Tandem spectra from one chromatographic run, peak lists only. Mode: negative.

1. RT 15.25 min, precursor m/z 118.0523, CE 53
**top, above 50% of base peak** 72.0095; 74.0250
**high, 15-50%** 75.2113

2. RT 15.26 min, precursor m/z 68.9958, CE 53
**top, above 50% of base peak** 54.0054; 66.0947

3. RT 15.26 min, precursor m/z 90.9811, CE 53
**top, above 50% of base peak** 58.4054

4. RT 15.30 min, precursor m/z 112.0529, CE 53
**top, above 50% of base peak** 112.0528
**mid, 4-15%** 91.9898
**low, below 4%** 63.9820; 70.9943; 104.0871

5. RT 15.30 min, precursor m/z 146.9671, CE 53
**top, above 50% of base peak** 61.9884

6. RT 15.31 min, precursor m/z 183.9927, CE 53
**top, above 50% of base peak** 68.9958; 69.9992
**high, 15-50%** 113.9900
**mid, 4-15%** 112.9868; 118.1490; 141.0454

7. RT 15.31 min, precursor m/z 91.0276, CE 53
**top, above 50% of base peak** 50.2562; 56.3825; 75.0469

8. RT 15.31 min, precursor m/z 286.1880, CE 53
**top, above 50% of base peak** 50.9334; 58.0120; 59.9311; 64.9826; 66.0577; 68.0945; 245.9245; 248.0863

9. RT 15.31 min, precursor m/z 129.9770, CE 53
**top, above 50% of base peak** 61.9883
**mid, 4-15%** 56.5553; 56.8495; 57.2522; 70.3776; 80.0463; 90.1376; 94.8211; 110.6067

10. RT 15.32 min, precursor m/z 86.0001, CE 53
**top, above 50% of base peak** 86.0002
**high, 15-50%** 50.1238; 51.1948; 56.6255; 60.5751; 62.5427; 66.4361; 67.4344; 73.3798

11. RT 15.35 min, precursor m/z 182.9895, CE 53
**top, above 50% of base peak** 68.9958
**high, 15-50%** 112.9870

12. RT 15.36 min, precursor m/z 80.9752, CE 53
**top, above 50% of base peak** 54.2453; 58.9710; 60.6261; 66.8632; 74.8766; 78.7495

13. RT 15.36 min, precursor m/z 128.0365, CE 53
**top, above 50% of base peak** 128.0367
**high, 15-50%** 91.9935
**mid, 4-15%** 66.7361; 104.6311; 108.2665; 110.5678; 112.8404

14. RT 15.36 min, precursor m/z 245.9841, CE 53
**top, above 50% of base peak** 61.9883
**low, below 4%** 91.9901

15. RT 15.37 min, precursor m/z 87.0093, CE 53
**top, above 50% of base peak** 87.0095
**high, 15-50%** 60.0732; 80.8811

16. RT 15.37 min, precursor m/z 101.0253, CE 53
**top, above 50% of base peak** 60.5717; 63.9918; 68.6409; 85.3865

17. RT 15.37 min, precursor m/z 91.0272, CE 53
**top, above 50% of base peak** 52.5992; 81.5334

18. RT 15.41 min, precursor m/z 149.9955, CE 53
**top, above 50% of base peak** 50.4865; 64.8084; 65.7798; 70.8074; 71.7631; 88.8643; 91.9912; 108.2472; 119.0223; 131.3565

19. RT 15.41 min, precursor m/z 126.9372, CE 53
**top, above 50% of base peak** 82.9466
**mid, 4-15%** 56.0036; 64.0210; 71.0151; 91.9921

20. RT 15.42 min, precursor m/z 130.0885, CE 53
**top, above 50% of base peak** 61.9883
**mid, 4-15%** 54.9259; 59.8871; 76.0281; 79.9906; 82.9670; 130.0885

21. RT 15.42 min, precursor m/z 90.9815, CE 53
**top, above 50% of base peak** 50.3244; 54.1772; 85.9838

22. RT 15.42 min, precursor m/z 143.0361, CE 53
**top, above 50% of base peak** 78.9598; 91.9884; 91.9936
**high, 15-50%** 110.9031; 118.8670

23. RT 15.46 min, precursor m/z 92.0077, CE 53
**top, above 50% of base peak** 53.8564; 56.1082; 63.5257; 64.7426; 75.1631; 78.2870; 79.0502; 80.1462

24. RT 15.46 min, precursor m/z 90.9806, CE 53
**top, above 50% of base peak** 52.8560; 53.1750; 55.5911

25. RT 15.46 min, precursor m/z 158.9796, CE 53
**top, above 50% of base peak** 74.4899; 91.9900; 102.9899; 130.9848
**high, 15-50%** 58.0980; 92.2037; 112.7598; 134.3565

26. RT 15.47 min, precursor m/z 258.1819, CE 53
**top, above 50% of base peak** 91.9911; 258.1830
**high, 15-50%** 96.9799; 153.0842; 170.8916; 186.2051; 225.7710

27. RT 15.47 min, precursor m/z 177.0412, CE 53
**top, above 50% of base peak** 51.5705; 54.7198; 58.7868; 71.1518; 133.0509; 171.3626

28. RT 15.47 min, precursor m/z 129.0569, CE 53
**top, above 50% of base peak** 84.9439
**high, 15-50%** 59.3439; 63.9670; 64.3452; 117.5679

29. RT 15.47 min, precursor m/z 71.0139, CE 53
**top, above 50% of base peak** 71.0139
**mid, 4-15%** 51.2086

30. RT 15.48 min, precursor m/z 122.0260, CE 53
**top, above 50% of base peak** 61.9883; 66.0349; 94.0308
**high, 15-50%** 77.8882; 91.9915

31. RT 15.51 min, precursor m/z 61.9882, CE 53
**top, above 50% of base peak** 61.9883

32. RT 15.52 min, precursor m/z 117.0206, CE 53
**top, above 50% of base peak** 73.0297
**high, 15-50%** 117.0207
**mid, 4-15%** 91.9898; 99.9263

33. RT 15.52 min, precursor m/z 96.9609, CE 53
**top, above 50% of base peak** 96.9611
**high, 15-50%** 78.9596; 79.9578

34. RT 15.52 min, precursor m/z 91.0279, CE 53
**top, above 50% of base peak** 63.8885

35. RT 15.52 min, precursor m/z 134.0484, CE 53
**top, above 50% of base peak** 91.9893; 107.0377; 134.0488
**high, 15-50%** 52.0027; 68.9748; 92.0261; 109.9739

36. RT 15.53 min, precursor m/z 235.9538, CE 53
**top, above 50% of base peak** 61.9884
**mid, 4-15%** 91.9886; 91.9936; 114.6879; 186.6013

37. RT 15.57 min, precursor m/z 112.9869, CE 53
**top, above 50% of base peak** 68.9958
**low, below 4%** 112.9872

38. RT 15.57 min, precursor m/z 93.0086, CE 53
**top, above 50% of base peak** 62.5553; 68.9556; 93.0103
**high, 15-50%** 61.2101

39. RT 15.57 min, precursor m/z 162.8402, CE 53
**top, above 50% of base peak** 162.8404
**mid, 4-15%** 57.1668; 60.8658; 61.9883; 73.5126; 86.7135; 92.9284

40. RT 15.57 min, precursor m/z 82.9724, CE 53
**top, above 50% of base peak** 57.0308; 62.0824

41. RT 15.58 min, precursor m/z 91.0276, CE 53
**top, above 50% of base peak** 60.0949; 64.7162; 77.0104; 82.0069

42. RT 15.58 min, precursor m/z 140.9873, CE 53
**top, above 50% of base peak** 51.5381

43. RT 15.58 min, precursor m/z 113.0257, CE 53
**top, above 50% of base peak** 68.9958

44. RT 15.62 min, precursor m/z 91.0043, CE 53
**top, above 50% of base peak** 55.2518

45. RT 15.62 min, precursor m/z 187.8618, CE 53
**top, above 50% of base peak** 61.9883; 141.8694
**high, 15-50%** 159.8799
**mid, 4-15%** 91.9914; 187.8628
**low, below 4%** 50.0302; 78.9716; 120.0439

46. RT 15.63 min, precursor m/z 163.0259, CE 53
**top, above 50% of base peak** 56.1557; 61.9885; 72.7312; 79.3223; 87.3579; 92.5205; 102.3344; 107.3258

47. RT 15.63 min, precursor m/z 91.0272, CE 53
**top, above 50% of base peak** 57.8206; 72.9931

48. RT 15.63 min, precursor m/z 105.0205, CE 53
**top, above 50% of base peak** 59.0138
**high, 15-50%** 105.0206
**mid, 4-15%** 75.0093; 91.9895

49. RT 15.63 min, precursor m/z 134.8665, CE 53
**top, above 50% of base peak** 65.0145; 89.0252; 92.0264; 134.8669
**high, 15-50%** 66.0097; 91.9912
**mid, 4-15%** 68.8940; 87.0413; 129.8829

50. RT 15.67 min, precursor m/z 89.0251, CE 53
**top, above 50% of base peak** 89.0251
**low, below 4%** 57.5119; 66.1180; 71.0140; 75.0288

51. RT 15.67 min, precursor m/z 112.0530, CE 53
**top, above 50% of base peak** 112.0531
**low, below 4%** 60.5921; 68.3510; 72.5042; 97.0297

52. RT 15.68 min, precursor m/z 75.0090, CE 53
**top, above 50% of base peak** 75.0090
**mid, 4-15%** 51.4985; 51.7666; 59.3460; 70.5515; 72.0675

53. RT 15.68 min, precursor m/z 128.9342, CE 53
**top, above 50% of base peak** 84.9439
**high, 15-50%** 57.9762; 63.5795; 65.5584; 85.3179; 91.9910; 106.8090
**mid, 4-15%** 54.1341

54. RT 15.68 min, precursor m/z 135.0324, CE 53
**top, above 50% of base peak** 65.0146; 89.0252; 92.0262; 135.0327
**mid, 4-15%** 66.0103

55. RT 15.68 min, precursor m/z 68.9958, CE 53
**top, above 50% of base peak** 50.4008; 58.6080; 65.4969

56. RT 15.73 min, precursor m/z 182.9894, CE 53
**top, above 50% of base peak** 68.9958
**high, 15-50%** 112.9871

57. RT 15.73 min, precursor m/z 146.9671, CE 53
**top, above 50% of base peak** 61.9884

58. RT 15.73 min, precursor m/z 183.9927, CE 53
**top, above 50% of base peak** 68.9958
**high, 15-50%** 69.9992; 113.9904
**mid, 4-15%** 91.9879; 91.9930; 112.9870; 120.9891

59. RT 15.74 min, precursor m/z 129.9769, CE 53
**top, above 50% of base peak** 61.9883
**mid, 4-15%** 88.0413; 95.9117

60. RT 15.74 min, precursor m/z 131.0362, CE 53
**top, above 50% of base peak** 68.0575; 86.9409; 91.9888; 92.9632

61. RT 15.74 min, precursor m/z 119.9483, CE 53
**top, above 50% of base peak** 61.9884
**high, 15-50%** 112.5163
**mid, 4-15%** 53.4759; 54.4511; 94.6045; 94.7986

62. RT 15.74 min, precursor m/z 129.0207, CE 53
**top, above 50% of base peak** 84.9436
**high, 15-50%** 53.8180; 68.5231; 89.7445; 91.9904

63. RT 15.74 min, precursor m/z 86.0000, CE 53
**top, above 50% of base peak** 86.0003
**high, 15-50%** 57.1254; 70.1479; 77.5126; 79.3912; 80.4423

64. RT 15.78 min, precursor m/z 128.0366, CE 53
**top, above 50% of base peak** 128.0369
**high, 15-50%** 91.9911
**mid, 4-15%** 50.4393; 51.1916; 53.9632; 56.5094; 78.7307; 87.2791; 108.3232; 123.8172

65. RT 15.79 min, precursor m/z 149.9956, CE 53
**top, above 50% of base peak** 51.0190; 60.0386; 70.8374; 86.5031; 91.9899; 100.4298; 117.5775; 129.4668; 141.6076

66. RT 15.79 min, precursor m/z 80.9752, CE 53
**top, above 50% of base peak** 52.6403; 52.6433; 73.6767; 75.1082; 75.6027; 78.3286

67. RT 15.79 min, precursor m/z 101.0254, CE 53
**top, above 50% of base peak** 54.6417; 58.5682; 65.7384; 84.5715; 91.7384; 93.2243

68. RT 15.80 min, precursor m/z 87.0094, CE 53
**top, above 50% of base peak** 87.0095
**high, 15-50%** 55.1483; 64.2012; 66.6313; 77.6204; 77.8348; 78.4693

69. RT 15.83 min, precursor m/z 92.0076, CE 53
**top, above 50% of base peak** 56.1617; 71.0510; 75.9650; 78.6621

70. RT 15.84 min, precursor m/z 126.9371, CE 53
**top, above 50% of base peak** 82.9465
**mid, 4-15%** 60.1883; 73.5390; 82.6983; 84.7082; 91.9912; 97.3497; 101.5889; 120.4991

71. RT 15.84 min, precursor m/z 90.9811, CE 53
**top, above 50% of base peak** 52.8833; 61.0603; 76.3134; 81.2360; 89.4218

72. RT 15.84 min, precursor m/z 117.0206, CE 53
**top, above 50% of base peak** 59.0138
**high, 15-50%** 54.4068; 56.8317; 66.3622; 71.3481; 77.9790; 80.5903; 108.3854

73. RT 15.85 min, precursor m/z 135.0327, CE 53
**top, above 50% of base peak** 89.0253; 92.0264; 135.0327
**high, 15-50%** 65.0146; 66.0098; 91.9917

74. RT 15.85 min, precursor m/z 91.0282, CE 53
**top, above 50% of base peak** 58.9767; 61.0135; 77.9595; 81.9730; 87.9904

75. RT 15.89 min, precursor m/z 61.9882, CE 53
**top, above 50% of base peak** 61.9883

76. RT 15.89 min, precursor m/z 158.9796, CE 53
**top, above 50% of base peak** 102.9900; 130.9851
**mid, 4-15%** 66.8907

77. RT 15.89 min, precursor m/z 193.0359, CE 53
**top, above 50% of base peak** 55.3673; 59.5824; 80.2022; 91.6826; 107.5903; 138.0569; 151.9058; 184.7678; 186.7636

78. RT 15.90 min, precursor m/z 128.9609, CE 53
**top, above 50% of base peak** 84.9437
**high, 15-50%** 91.9946; 120.1638

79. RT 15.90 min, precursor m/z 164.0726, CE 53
**top, above 50% of base peak** 51.7514; 53.3818; 65.6972; 68.2313; 74.2026; 75.1465; 75.6360; 76.9660; 82.2038; 112.0805; 128.1048

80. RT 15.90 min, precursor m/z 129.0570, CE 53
**top, above 50% of base peak** 84.9439
**high, 15-50%** 71.9888; 84.0438; 101.3164; 101.5950; 111.5887; 119.4044
**mid, 4-15%** 60.5177

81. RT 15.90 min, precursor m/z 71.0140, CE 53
**top, above 50% of base peak** 71.0139
**mid, 4-15%** 57.8761

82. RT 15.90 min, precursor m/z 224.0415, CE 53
**top, above 50% of base peak** 61.9884
**mid, 4-15%** 56.5347; 60.3622; 62.7645; 67.2710; 86.5168; 91.9933; 169.0586

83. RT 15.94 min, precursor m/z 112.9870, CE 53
**top, above 50% of base peak** 68.9958
**mid, 4-15%** 112.9867

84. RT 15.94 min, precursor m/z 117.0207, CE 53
**top, above 50% of base peak** 73.0297
**high, 15-50%** 117.0210
**mid, 4-15%** 66.9608; 85.0524

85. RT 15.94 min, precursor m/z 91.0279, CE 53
**top, above 50% of base peak** 56.2329; 64.9782; 66.0135; 82.7384

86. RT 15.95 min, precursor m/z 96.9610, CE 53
**top, above 50% of base peak** 96.9611
**high, 15-50%** 78.9594; 79.9577
**low, below 4%** 81.9753; 87.0098

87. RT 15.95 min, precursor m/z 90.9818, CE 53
**top, above 50% of base peak** 65.6910; 70.4311; 84.5687

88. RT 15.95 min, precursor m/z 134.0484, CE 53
**top, above 50% of base peak** 134.0486
**high, 15-50%** 91.9883; 91.9934; 107.0375

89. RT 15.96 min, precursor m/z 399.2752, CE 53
**top, above 50% of base peak** 91.9910
**high, 15-50%** 50.5004; 69.4536; 98.3220; 100.7131; 111.8987; 367.5054

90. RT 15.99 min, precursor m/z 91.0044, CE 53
**top, above 50% of base peak** 54.8173; 59.0266; 89.0414

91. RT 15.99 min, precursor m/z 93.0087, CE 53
**top, above 50% of base peak** 61.2755; 61.9037; 74.8661; 93.0104

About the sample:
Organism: Mus musculus
MS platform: Thermo Q Exactive Orbitrap
Study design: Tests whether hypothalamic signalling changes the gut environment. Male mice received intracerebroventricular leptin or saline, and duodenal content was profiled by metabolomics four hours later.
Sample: time: 4 h after injection; treatment: vehicle (saline); material: duodenum intestinal content; chromatography: HILIC; Merck SeQuant ZIC-HILIC (150 x 2.1 mm, 5 µm); sample source: Intestinal content
Project: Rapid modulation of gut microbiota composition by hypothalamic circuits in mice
